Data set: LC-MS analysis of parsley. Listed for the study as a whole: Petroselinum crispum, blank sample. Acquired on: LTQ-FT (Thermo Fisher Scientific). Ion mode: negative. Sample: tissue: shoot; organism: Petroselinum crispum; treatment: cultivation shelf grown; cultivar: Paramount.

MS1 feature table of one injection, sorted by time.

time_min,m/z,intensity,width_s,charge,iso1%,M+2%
24.82,605.2301,3.9e4,14,1,36,-
24.82,755.2825,2.9e4,10,-,-,-
24.85,457.1563,4.9e4,16,1,15,-
24.85,469.0965,4.3e4,21,-,-,-
24.85,679.2665,2.6e4,12,1,29,-
24.85,614.1829,2.6e4,16,-,-,-
24.85,959.6893,2.2e4,19,-,-,-
24.85,690.9519,2.2e4,16,-,-,-
24.88,402.1254,1.2e5,17,1,13,-
24.88,375.1064,6.5e4,17,1,14,35
24.88,487.1668,6.1e4,14,1,21,-
24.88,1247.4812,5.7e4,10,2,144,-
24.88,519.2147,4.4e4,15,1,21,-
24.88,732.1774,4.0e4,13,1,34,-
24.88,964.8364,3.8e4,17,-,-,-
24.88,517.7204,3.8e4,17,-,-,-
24.88,947.8261,3.5e4,10,2,69,-
24.88,562.0761,3.5e4,17,-,-,-
24.88,562.9556,3.3e4,17,-,-,-
24.88,516.9764,3.2e4,17,-,-,-
24.88,962.2559,3.2e4,17,-,-,-
24.88,612.6507,3.1e4,17,-,-,-
24.88,1120.6268,3.1e4,16,-,-,-
24.88,424.1459,3.0e4,13,1,16,-
24.88,677.0270,2.9e4,13,-,-,-
24.88,967.4308,2.9e4,17,-,-,-
24.88,1127.6521,2.6e4,17,-,-,-
24.88,561.1993,2.4e4,17,-,-,-
24.88,563.8378,2.3e4,17,-,-,-
24.88,481.1367,2.3e4,13,-,-,-
24.88,518.4665,2.3e4,17,-,-,-
24.88,675.7553,2.3e4,15,-,-,-
24.88,487.2032,2.2e4,13,-,-,-
24.88,560.3254,2.2e4,17,-,-,-
24.88,673.2262,2.2e4,13,-,-,-
24.92,1077.4100,9.1e4,10,2,93,-
24.92,843.1050,4.2e4,13,-,-,-
24.92,429.1249,3.2e4,13,-,-,-
24.92,614.7443,3.2e4,17,-,-,-
24.92,750.2111,3.1e4,13,-,-,-
24.92,385.1415,3.0e4,11,1,33,-
24.92,1124.1280,2.9e4,17,-,-,-
24.92,747.0954,2.7e4,15,-,-,-
24.92,809.2338,2.6e4,13,1,40,-
24.92,690.9376,2.6e4,8,3,67,-
24.92,614.1703,2.5e4,8,-,-,-
24.92,748.6502,2.3e4,15,-,-,-
24.92,539.1019,2.3e4,15,-,-,-
24.92,610.5711,2.3e4,17,-,-,-
24.95,649.2559,3.1e4,15,1,22,-
24.95,545.2089,2.8e4,17,-,-,-
24.95,1010.3620,2.6e4,8,-,-,-
24.95,1001.3212,2.6e4,9,-,-,-
25.01,295.1029,2.6e4,11,-,-,-
25.10,421.1351,3.5e4,14,-,-,-
25.25,591.2139,7.1e4,36,1,22,5
25.25,737.2714,3.3e4,23,1,30,9
25.25,547.1880,3.0e4,23,1,22,-
25.37,693.2451,1.0e5,30,1,27,7
25.37,795.2770,3.9e4,20,1,37,10
25.37,531.1565,2.5e4,30,1,25,-
25.71,297.1190,5.8e4,14,1,9,-
25.71,562.1190,2.3e4,12,1,20,-
25.71,547.2242,2.3e4,14,1,21,-
25.83,553.1774,2.3e4,23,1,21,-
25.87,309.1189,4.6e4,31,1,12,-
25.90,479.0910,2.1e4,13,1,19,6
25.94,429.1611,3.2e4,15,-,-,-
25.97,385.1349,1.1e5,15,1,13,2
25.97,457.1559,3.6e4,15,1,15,-
25.97,339.1295,3.5e4,15,1,14,-
26.01,635.2402,4.4e4,15,1,33,8
26.08,591.2138,9.8e4,11,1,22,3
26.11,671.2401,2.3e4,11,1,37,-
26.15,659.2764,3.3e4,26,-,-,-
26.19,421.1350,5.1e4,15,1,19,-
26.19,693.2454,4.3e4,17,1,28,-
26.22,761.3078,3.9e4,9,1,27,-
26.22,268.1119,3.2e4,19,-,-,-
26.22,795.2767,2.5e4,9,1,30,-
26.22,619.2452,2.1e4,13,1,25,-
26.33,517.2136,3.9e4,28,1,20,-
26.37,441.1611,4.5e4,28,1,17,-
26.37,591.2138,3.3e4,10,-,-,-
26.47,237.0439,2.5e4,8,1,14,-
26.50,309.1189,6.8e4,15,1,11,-
26.50,327.1295,2.6e4,23,-,-,-
26.58,237.0438,3.5e4,11,1,10,-
26.65,268.1118,8.4e4,13,1,5,-
26.65,562.1189,7.8e4,15,1,17,-
26.65,478.0594,2.5e4,17,1,22,-
26.69,348.0758,2.7e4,17,1,19,-
26.69,257.0798,2.2e4,20,1,10,45
26.72,324.1298,2.7e4,13,1,13,-
26.72,367.0703,2.3e4,24,1,15,-
26.72,541.2137,2.2e4,17,1,27,-
26.80,311.1346,6.1e4,24,1,11,-
26.80,553.1774,3.5e4,13,1,26,-
26.94,421.1349,4.4e4,25,1,19,-
26.94,535.1666,2.6e4,20,1,23,-
